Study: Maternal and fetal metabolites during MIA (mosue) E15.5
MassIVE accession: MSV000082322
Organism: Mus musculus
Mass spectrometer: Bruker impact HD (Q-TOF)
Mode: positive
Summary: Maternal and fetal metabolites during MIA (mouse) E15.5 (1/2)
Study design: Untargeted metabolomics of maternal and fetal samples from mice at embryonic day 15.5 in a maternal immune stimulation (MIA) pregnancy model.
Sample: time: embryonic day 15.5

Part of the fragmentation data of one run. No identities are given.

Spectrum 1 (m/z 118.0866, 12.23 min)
mz: 116.9753; 117.9599; 117.9784; 118.0867; 118.1211
I(rel): 7.9; 11.5; 11.1; 100.0; 9.9

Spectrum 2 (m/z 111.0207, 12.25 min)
mz: 88.0023; 89.0015; 93.0036; 97.0088; 97.0290; 97.9972; 99.9907; 100.0095; 100.9709; 106.0150; 109.0192
I(rel): 54.8; 45.2; 23.7; 83.7; 19.3; 25.9; 20.7; 48.9; 23.7; 100.0; 66.6

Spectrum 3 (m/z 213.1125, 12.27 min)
mz: 135.0584; 146.0820; 147.0260; 148.9954; 213.1141
I(rel): 6.7; 4.5; 11.8; 7.6; 100.0

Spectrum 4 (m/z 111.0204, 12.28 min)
mz: 78.9995; 79.9960; 88.0061; 97.0089; 100.0125; 106.0145; 109.0155
I(rel): 18.1; 7.5; 41.1; 100.0; 38.0; 45.2; 10.6

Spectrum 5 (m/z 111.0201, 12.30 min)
mz: 88.0039; 97.0104; 98.0071; 98.9398; 100.0100; 101.9471; 106.0155; 107.0107; 108.8948; 109.0201; 111.0209
I(rel): 60.0; 100.0; 16.8; 11.2; 29.3; 12.1; 77.7; 16.8; 8.8; 42.3; 12.1

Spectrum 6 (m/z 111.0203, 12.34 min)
mz: 78.9989; 88.0058; 89.0009; 97.0101; 100.0130; 106.0139; 107.0141; 109.0214
I(rel): 15.5; 18.6; 12.4; 100.0; 23.2; 41.2; 13.9; 45.4

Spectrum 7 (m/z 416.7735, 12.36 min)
mz: 80.9463; 82.9439; 83.0195; 151.0119; 163.9073; 176.0417; 184.8888; 190.8564; 190.9032; 206.9214; 208.8248; 237.1165; 248.8570; 252.8786; 277.9330; 278.8095; 291.8735; 332.8117; 332.9699; 377.1638; 398.1208; 414.2859
I(rel): 100.0; 18.4; 10.1; 11.1; 11.1; 13.4; 33.6; 13.8; 24.4; 12.0; 10.1; 11.1; 26.7; 13.8; 9.7; 11.1; 10.6; 9.7; 10.6; 9.7; 9.7; 9.7

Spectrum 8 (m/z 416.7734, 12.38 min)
mz: 80.9477; 82.9449; 107.9683; 134.9987; 180.8953; 190.9008; 192.9593; 202.9009; 216.9136; 242.8457; 249.8671; 250.9144; 261.0118; 279.9698; 281.7919; 302.0630; 302.8062; 326.8173; 354.9772; 362.6826; 379.0502; 414.3180
I(rel): 100.0; 50.9; 6.1; 6.1; 5.9; 29.0; 6.9; 5.9; 7.4; 9.4; 8.9; 7.9; 6.4; 6.6; 6.6; 6.6; 5.9; 6.9; 6.1; 6.6; 6.6; 9.7

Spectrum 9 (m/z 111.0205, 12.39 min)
mz: 78.9969; 84.0447; 88.0051; 97.0086; 98.0082; 106.0136; 111.0176
I(rel): 24.1; 25.9; 56.3; 99.1; 22.3; 100.0; 26.8

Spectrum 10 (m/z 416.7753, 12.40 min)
mz: 80.9479; 82.9464; 180.9205; 190.9114; 190.9690; 216.9228; 225.1199; 240.9411; 248.8560; 249.0862; 288.9436; 297.9810; 320.3113; 346.9933; 349.1705; 351.9482; 352.8035; 370.7270; 370.9482; 399.1059; 414.2931; 415.2596
I(rel): 100.0; 29.4; 9.1; 14.0; 12.2; 13.6; 16.3; 13.1; 7.2; 6.3; 12.7; 8.1; 10.9; 6.3; 11.3; 8.6; 10.9; 6.8; 5.4; 9.1; 7.2; 10.0

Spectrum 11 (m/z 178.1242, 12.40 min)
mz: 119.0526; 119.9635; 122.0881; 137.9226; 138.0960; 162.1054; 178.1258
I(rel): 10.0; 6.0; 8.4; 7.0; 7.7; 7.7; 100.0

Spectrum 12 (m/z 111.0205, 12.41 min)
mz: 83.0594; 88.0036; 92.9475; 97.0099; 98.0074; 100.0116; 106.0146; 109.0182
I(rel): 26.7; 37.8; 31.1; 50.0; 66.7; 60.0; 100.0; 28.9

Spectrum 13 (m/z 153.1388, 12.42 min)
mz: 111.0916; 119.9623; 124.0868; 133.9326; 153.1399
I(rel): 12.4; 4.4; 5.3; 6.7; 100.0

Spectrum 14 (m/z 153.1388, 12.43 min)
mz: 110.0737; 111.0794; 112.0896; 124.0873; 125.0628; 153.1399
I(rel): 8.9; 7.3; 7.0; 9.8; 6.0; 100.0

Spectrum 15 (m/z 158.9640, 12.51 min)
mz: 90.9491; 90.9761; 91.9812; 146.9577; 158.9675
I(rel): 7.3; 100.0; 5.8; 5.3; 10.2

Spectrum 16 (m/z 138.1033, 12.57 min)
mz: 80.9467; 82.0527; 97.0767; 98.0596; 120.0839; 135.9746; 138.1031
I(rel): 28.1; 13.8; 9.4; 12.3; 15.8; 5.9; 100.0

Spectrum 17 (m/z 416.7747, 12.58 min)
mz: 80.9479; 107.9665; 132.9869; 184.8870; 190.9051; 208.9108; 219.9808; 220.9474; 226.9428; 242.8503; 250.8945; 260.8643; 263.9896; 272.9775; 278.8616; 290.8280; 300.1297; 301.1369; 303.7892; 359.0022; 414.2837; 414.8969
I(rel): 100.0; 7.8; 12.6; 27.2; 16.8; 7.2; 7.5; 6.9; 8.7; 13.8; 6.9; 10.8; 12.6; 11.4; 7.5; 10.8; 7.5; 6.9; 7.5; 12.0; 14.4; 7.8

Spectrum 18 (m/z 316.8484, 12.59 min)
mz: 80.9486; 82.9444; 90.9733; 107.9697; 148.9331; 148.9973; 149.9409; 158.9605; 203.1337; 213.1139; 216.9262; 248.8590; 258.1019; 259.1141; 260.9534; 261.0819; 266.7666; 270.8868; 275.1177; 286.1596; 288.8728; 315.1986
I(rel): 100.0; 37.0; 24.8; 10.7; 28.2; 10.7; 15.3; 16.0; 10.3; 9.5; 13.0; 9.2; 8.8; 10.7; 14.5; 9.9; 9.5; 5.7; 9.2; 8.8; 9.5; 11.1

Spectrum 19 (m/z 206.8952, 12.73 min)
mz: 80.9481; 116.9739; 126.0935; 149.9492; 156.2052; 164.0842; 166.0972; 168.0763; 176.0836; 181.9929
I(rel): 100.0; 8.8; 7.8; 9.1; 8.4; 5.4; 6.8; 6.4; 10.1; 8.4

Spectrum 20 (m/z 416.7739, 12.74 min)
mz: 80.9481; 82.9452; 162.9079; 190.9075; 211.0115; 242.8493; 248.8616; 250.8554; 262.8893; 266.8729; 281.9114; 283.0138; 296.9121; 298.9725; 301.6767; 347.9993; 351.1251; 368.8398; 372.1187; 373.0569; 415.1589; 415.1906
I(rel): 100.0; 30.3; 10.1; 52.5; 11.6; 28.3; 19.7; 12.1; 13.6; 14.1; 11.6; 10.1; 11.1; 11.1; 11.6; 15.1; 15.1; 19.2; 11.6; 11.6; 13.1; 13.1

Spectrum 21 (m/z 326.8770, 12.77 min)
mz: 90.9766; 132.9875; 135.0035; 141.9818; 158.9642; 182.8957; 188.9908; 190.9011; 210.0881; 213.0782; 216.9193; 233.8903; 240.8737; 245.8796; 251.9133; 261.8945; 264.9013; 269.0005; 279.9077; 281.9040; 284.9097; 311.1354
I(rel): 74.3; 8.5; 6.7; 7.8; 100.0; 5.6; 8.7; 12.5; 9.1; 8.0; 6.5; 9.8; 8.5; 6.7; 13.8; 23.0; 5.8; 8.0; 21.2; 6.7; 20.1; 5.8

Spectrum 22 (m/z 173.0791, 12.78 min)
mz: 156.1059; 173.0780
I(rel): 5.8; 100.0

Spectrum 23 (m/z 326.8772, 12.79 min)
mz: 90.9758; 118.9675; 125.0146; 158.9648; 184.8887; 190.9011; 193.8778; 210.8802; 211.0491; 212.8812; 216.9262; 217.8818; 233.9096; 237.8928; 243.8828; 245.8755; 261.8967; 279.9086; 284.9054; 286.9875; 289.0598; 295.8388
I(rel): 52.7; 10.0; 5.9; 100.0; 6.4; 15.5; 5.9; 10.7; 7.5; 6.4; 5.9; 7.3; 13.0; 7.3; 8.2; 10.7; 27.1; 12.7; 8.2; 6.6; 6.1; 6.8

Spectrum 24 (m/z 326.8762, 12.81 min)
mz: 90.9757; 158.9644; 162.9132; 190.8995; 218.9185; 228.8975; 233.9053; 234.9020; 235.8893; 244.8348; 245.8841; 256.7834; 256.8902; 261.8961; 262.8938; 263.8905; 279.9051; 284.9200; 285.1437; 302.9277; 308.0935; 325.1556
I(rel): 100.0; 72.0; 5.0; 5.6; 10.6; 6.1; 10.6; 4.6; 6.1; 6.5; 13.7; 5.2; 8.7; 23.6; 7.6; 21.9; 23.0; 4.8; 4.8; 5.9; 5.2; 7.4

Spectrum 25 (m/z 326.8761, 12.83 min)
mz: 80.9492; 82.9482; 90.9762; 108.9858; 122.9795; 124.0893; 137.1332; 158.9632; 199.9780; 200.9547; 200.9870; 210.8910; 215.8900; 216.9232; 251.9106; 261.8924; 262.8830; 263.8867; 279.9033; 281.9005; 284.9121; 286.9053
I(rel): 18.8; 10.6; 100.0; 10.9; 8.5; 11.3; 11.9; 92.1; 12.6; 11.9; 11.3; 10.9; 9.2; 14.3; 9.2; 20.8; 8.9; 13.6; 37.2; 19.5; 23.5; 12.3

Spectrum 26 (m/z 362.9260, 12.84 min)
mz: 80.9471; 82.9452; 90.9764; 131.0862; 147.0547; 158.9646; 190.0169; 196.8652; 206.9926; 211.9917; 218.9157; 226.9504; 295.0946; 296.9973; 320.0021; 326.9656; 329.2441; 337.0955; 339.9096; 345.2534; 361.1490; 361.2429
I(rel): 26.4; 9.8; 38.1; 7.2; 6.4; 43.8; 13.6; 17.0; 10.9; 7.9; 14.0; 100.0; 11.7; 7.6; 7.9; 6.0; 14.0; 9.4; 11.3; 8.7; 16.2; 7.9

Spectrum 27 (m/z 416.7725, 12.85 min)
mz: 80.9474; 82.9445; 107.9547; 115.9673; 133.9813; 150.1031; 167.0078; 168.8978; 180.9213; 189.0484; 190.9043; 210.8829; 280.9507; 282.9474; 288.9378; 328.9940; 347.9061; 360.9516; 370.7890; 378.7400; 414.9110; 415.0071
I(rel): 100.0; 25.5; 11.1; 9.4; 9.8; 15.3; 9.8; 11.9; 8.9; 8.9; 18.3; 20.8; 12.8; 11.5; 10.6; 9.8; 12.8; 9.8; 18.7; 9.4; 10.2; 12.8

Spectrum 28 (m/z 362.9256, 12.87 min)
mz: 80.9481; 90.9763; 107.9677; 132.9858; 158.9642; 167.0112; 177.0496; 185.8971; 192.9017; 196.8696; 198.8532; 226.9524; 238.2412; 244.0746; 246.8341; 248.9952; 251.1902; 303.2338; 320.8413; 322.9581; 324.9792; 361.1529
I(rel): 7.3; 66.0; 10.8; 8.2; 26.7; 9.9; 11.2; 14.7; 10.3; 9.5; 6.5; 100.0; 12.9; 11.6; 8.2; 6.0; 12.1; 9.1; 7.3; 6.9; 9.5; 9.5

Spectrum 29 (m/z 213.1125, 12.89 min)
mz: 85.0782; 90.9758; 130.0873; 198.0955; 213.1128
I(rel): 6.9; 3.2; 5.8; 9.9; 100.0

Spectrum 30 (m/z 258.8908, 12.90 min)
mz: 82.9460; 90.9766; 104.0082; 135.0015; 150.1053; 190.9033; 201.0938; 202.0854; 212.0943; 217.1768; 257.1704; 257.1982
I(rel): 8.9; 100.0; 9.9; 5.0; 8.2; 11.7; 10.6; 8.2; 10.6; 9.2; 9.9; 12.8

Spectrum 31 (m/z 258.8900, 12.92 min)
mz: 80.9475; 90.9768; 125.0297; 135.0013; 140.9008; 147.0133; 173.0856; 176.0563; 190.0160; 190.9043; 191.0105; 212.0817; 215.1521; 228.8927; 257.0739; 257.0989; 257.1404; 257.1714
I(rel): 9.0; 100.0; 8.2; 12.2; 9.0; 12.5; 7.5; 7.5; 8.6; 36.9; 6.7; 11.8; 8.2; 6.7; 10.2; 11.0; 10.2; 15.3

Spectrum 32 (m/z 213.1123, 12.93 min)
mz: 130.0875; 142.0795; 151.9401; 166.9368; 213.1137
I(rel): 12.1; 4.6; 5.2; 3.6; 100.0

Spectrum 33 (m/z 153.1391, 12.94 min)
mz: 110.0963; 112.0881; 153.1398
I(rel): 6.8; 10.1; 100.0

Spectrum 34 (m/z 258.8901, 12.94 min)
mz: 80.9457; 90.9772; 104.0083; 109.1260; 150.1079; 171.0370; 174.0160; 190.9728; 213.1175; 227.0523; 230.8773; 246.9085; 257.0941
I(rel): 8.5; 100.0; 10.5; 8.9; 8.9; 12.1; 8.9; 8.9; 5.7; 8.9; 8.1; 11.3; 10.5

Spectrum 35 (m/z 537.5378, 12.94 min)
mz: 198.8658; 281.2943; 282.2388; 282.2822; 283.2839; 284.2899; 299.3070; 310.3088; 489.8086; 537.5388
I(rel): 6.5; 7.9; 4.7; 100.0; 13.8; 4.5; 31.4; 4.6; 5.3; 62.1

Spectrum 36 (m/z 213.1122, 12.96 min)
mz: 132.0659; 173.0683; 173.0873; 213.1120
I(rel): 4.9; 8.8; 6.2; 100.0

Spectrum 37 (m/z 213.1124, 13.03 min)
mz: 119.0718; 130.0867; 172.0683; 174.0974; 196.1276; 213.1145
I(rel): 7.0; 14.0; 5.2; 4.4; 9.3; 100.0

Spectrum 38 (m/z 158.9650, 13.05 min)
mz: 90.9762; 116.1309; 117.0621; 158.9619
I(rel): 100.0; 4.0; 4.2; 5.0

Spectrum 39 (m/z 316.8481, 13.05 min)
mz: 80.9481; 90.9774; 107.9544; 135.0068; 148.8990; 148.9818; 149.0003; 150.9309; 151.9342; 158.9579; 184.8856; 190.0532; 190.9029; 196.9987; 197.0527; 203.0591; 206.8998; 208.9180; 247.9806; 253.8678; 269.8517; 315.1667
I(rel): 100.0; 25.6; 7.3; 11.4; 8.6; 7.3; 16.6; 7.6; 9.7; 8.6; 8.0; 5.9; 15.9; 8.3; 10.7; 7.3; 7.3; 9.0; 8.6; 8.3; 8.3; 8.0

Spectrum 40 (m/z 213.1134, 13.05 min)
mz: 188.9778; 195.1273; 213.1128
I(rel): 9.1; 3.0; 100.0

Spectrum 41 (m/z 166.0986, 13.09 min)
mz: 80.9457; 115.9657; 124.0862; 125.0884; 133.0708; 149.0719; 151.1098; 163.9071; 166.0988
I(rel): 11.7; 9.5; 64.6; 11.3; 6.4; 15.2; 9.9; 7.1; 100.0

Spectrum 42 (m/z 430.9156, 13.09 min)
mz: 80.9503; 82.9475; 90.9763; 158.9645; 161.0458; 168.0394; 184.8855; 196.8712; 200.8685; 206.8959; 223.9542; 226.9507; 234.8943; 262.0486; 264.8493; 265.2618; 271.8646; 293.9049; 362.9253; 428.9979; 429.1783; 429.2374
I(rel): 11.7; 11.0; 29.3; 23.7; 8.7; 8.0; 11.0; 7.0; 8.0; 12.0; 9.3; 100.0; 11.7; 9.0; 17.0; 10.3; 10.3; 11.0; 19.0; 9.7; 10.3; 8.3

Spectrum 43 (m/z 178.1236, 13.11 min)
mz: 118.9703; 119.0493; 123.0831; 128.0601; 138.0932; 138.1078; 153.9351; 178.1245
I(rel): 16.7; 22.6; 4.8; 11.9; 9.9; 13.1; 8.7; 100.0

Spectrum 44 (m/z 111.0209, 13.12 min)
mz: 88.0051; 97.0084; 98.0078; 99.0030; 100.0087; 106.0142; 109.0221
I(rel): 100.0; 95.3; 52.3; 22.7; 23.4; 44.5; 32.8

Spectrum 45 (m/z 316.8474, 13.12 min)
mz: 80.9488; 90.9753; 122.0809; 122.9865; 148.9012; 148.9364; 149.0600; 190.0588; 190.9023; 208.9602; 216.9241; 236.0993; 238.1088; 253.8616; 257.9377; 260.7976; 261.0984; 269.8795; 315.1248; 315.1845
I(rel): 100.0; 27.3; 9.4; 16.1; 11.2; 30.1; 7.6; 11.7; 15.7; 11.2; 5.8; 9.4; 10.3; 12.1; 5.4; 6.7; 10.8; 7.6; 11.7; 9.0

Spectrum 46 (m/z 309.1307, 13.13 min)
mz: 80.9477; 82.9458; 90.9770; 107.9669; 119.0836; 133.0370; 140.8993; 140.9737; 142.9010; 147.0065; 148.0190; 162.9976; 170.0103; 172.9846; 174.0602; 174.9364; 208.9082; 214.0110; 237.9896; 242.8486; 274.0944; 309.1265
I(rel): 30.7; 6.3; 9.7; 8.3; 7.7; 7.3; 9.0; 6.7; 7.0; 8.3; 11.3; 7.7; 8.0; 12.7; 9.7; 9.0; 7.7; 8.3; 10.0; 21.7; 11.0; 100.0

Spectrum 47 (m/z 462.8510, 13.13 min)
mz: 80.9501; 90.9504; 90.9768; 120.9952; 132.9874; 158.9618; 162.9988; 175.0307; 206.8930; 216.9124; 219.9217; 226.8908; 226.9171; 226.9506; 258.0140; 266.8512; 292.7829; 304.8044; 334.9679; 383.0146; 392.7907; 460.7865
I(rel): 20.9; 8.9; 48.7; 10.3; 7.3; 54.6; 7.9; 7.0; 7.9; 17.2; 7.0; 8.3; 7.3; 100.0; 9.3; 7.0; 8.9; 7.0; 12.9; 9.3; 11.6; 7.9

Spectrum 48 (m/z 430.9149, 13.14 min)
mz: 90.9739; 134.9967; 158.9670; 161.0173; 162.9963; 190.8940; 191.8892; 197.8620; 226.9509; 227.9550; 241.0524; 260.9397; 262.9491; 264.8523; 294.9437; 348.9876; 362.9503; 362.9811; 375.2281; 428.7343; 429.1908; 429.3139
I(rel): 14.0; 8.5; 29.3; 9.4; 18.3; 11.0; 10.7; 11.0; 100.0; 7.6; 10.1; 9.4; 10.1; 8.2; 8.5; 10.7; 10.4; 7.3; 9.8; 8.5; 7.3; 8.5

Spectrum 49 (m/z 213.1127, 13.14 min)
mz: 118.0631; 154.0608; 166.0959; 167.1175
I(rel): 64.7; 70.6; 97.1; 100.0

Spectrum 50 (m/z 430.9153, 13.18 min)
mz: 80.9483; 82.9436; 135.0017; 158.9683; 178.0407; 184.8848; 204.9885; 206.9007; 226.9506; 254.9062; 261.0130; 262.9584; 281.9074; 287.9301; 306.8991; 306.9823; 315.9687; 365.1341; 365.9632; 388.0026; 391.1232; 428.3026
I(rel): 16.2; 10.4; 6.8; 28.6; 8.1; 9.4; 6.8; 12.3; 100.0; 10.7; 8.8; 10.7; 8.1; 9.1; 8.4; 7.1; 8.8; 7.1; 8.8; 10.4; 7.1; 10.1

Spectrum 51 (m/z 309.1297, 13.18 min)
mz: 80.9461; 82.9425; 106.9540; 138.9030; 140.9016; 144.0843; 158.9630; 168.0352; 182.9846; 184.8942; 192.0240; 204.1452; 222.9818; 226.9478; 238.9011; 242.0650; 263.8515; 267.0646; 307.1509; 307.1886; 309.1308
I(rel): 40.1; 12.3; 6.0; 12.6; 21.1; 8.7; 5.7; 6.3; 6.9; 7.5; 5.4; 6.3; 5.4; 12.3; 6.6; 7.8; 5.4; 6.9; 8.4; 9.6; 100.0

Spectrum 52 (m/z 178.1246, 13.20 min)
mz: 91.0536; 122.0241; 178.1252
I(rel): 4.5; 3.2; 100.0

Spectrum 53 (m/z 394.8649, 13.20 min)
mz: 90.9758; 101.0667; 135.0031; 150.9720; 158.9605; 162.0928; 162.9926; 167.0801; 184.9004; 218.9171; 226.9562; 228.0803; 229.0812; 255.0910; 270.9813; 313.0234; 328.0587; 335.0404; 379.3136; 392.9914; 393.2216; 393.2931
I(rel): 11.4; 8.9; 10.0; 12.1; 19.9; 10.7; 7.8; 13.2; 10.3; 17.4; 100.0; 8.9; 10.3; 12.5; 13.5; 7.5; 7.5; 8.9; 9.3; 9.3; 8.2; 11.7

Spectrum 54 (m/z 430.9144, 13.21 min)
mz: 90.9773; 104.0094; 107.9695; 148.9390; 158.9655; 164.9874; 169.0092; 216.9296; 226.9264; 226.9531; 258.0089; 264.8586; 266.0009; 313.9196; 362.8981; 362.9331; 364.9953; 368.8915; 390.7445; 429.0104; 429.2697; 429.3008
I(rel): 27.6; 8.4; 10.6; 6.8; 14.9; 6.8; 8.1; 7.1; 8.4; 100.0; 7.1; 7.1; 13.0; 7.1; 18.0; 9.3; 10.2; 8.4; 10.6; 8.1; 8.7; 7.1

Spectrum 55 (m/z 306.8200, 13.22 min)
mz: 80.9486; 82.9410; 90.9849; 136.9583; 138.9089; 140.8926; 161.0198; 170.0358; 182.9680; 213.0112; 238.0571; 304.9809; 305.1561; 305.2988
I(rel): 21.7; 15.7; 18.7; 8.2; 12.0; 12.0; 9.7; 7.9; 12.7; 12.7; 4.5; 4.9; 100.0; 52.4

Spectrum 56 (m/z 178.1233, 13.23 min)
mz: 91.0535; 119.0516; 121.0772; 135.9261; 137.9180; 178.1251
I(rel): 18.2; 8.5; 7.3; 9.3; 5.8; 100.0

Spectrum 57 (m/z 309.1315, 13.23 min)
mz: 80.9468; 90.9753; 109.9722; 140.0687; 140.9060; 146.0841; 172.0513; 184.8876; 185.9052; 210.1040; 215.0500; 221.0567; 226.9591; 228.8780; 263.0158; 268.1512; 293.2013; 309.1305
I(rel): 4.9; 9.2; 7.0; 6.4; 30.0; 6.4; 8.6; 6.7; 8.9; 7.0; 3.4; 10.7; 10.4; 5.8; 8.0; 5.8; 4.0; 100.0

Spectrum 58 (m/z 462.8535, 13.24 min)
mz: 90.9764; 106.9499; 107.9682; 158.9633; 167.0812; 175.0340; 190.8988; 193.9917; 208.8884; 226.8951; 226.9494; 232.8982; 274.9159; 290.0316; 292.8449; 296.8735; 302.9074; 319.0041; 344.8409; 348.9210; 376.8615; 398.9897
I(rel): 59.7; 10.5; 10.9; 30.2; 8.8; 11.3; 12.2; 12.2; 10.1; 10.1; 100.0; 9.2; 10.1; 10.9; 10.1; 9.7; 13.4; 12.2; 9.7; 14.7; 12.6; 10.1

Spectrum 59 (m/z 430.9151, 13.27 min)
mz: 80.9481; 90.9770; 107.9680; 132.9883; 140.8968; 147.0158; 158.9634; 172.0491; 226.9513; 227.9665; 238.1257; 238.9683; 258.9295; 260.9504; 294.9342; 296.8557; 305.9774; 313.0950; 364.9700; 409.2927; 428.2938; 429.2427
I(rel): 16.6; 74.9; 10.0; 14.2; 10.4; 9.5; 42.2; 19.0; 100.0; 16.6; 13.7; 16.1; 17.1; 13.3; 22.3; 11.4; 10.4; 19.4; 14.7; 12.3; 10.0; 12.3

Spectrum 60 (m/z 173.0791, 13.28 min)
mz: 130.0601; 134.0863; 144.0640; 173.0790
I(rel): 13.1; 7.7; 8.0; 100.0
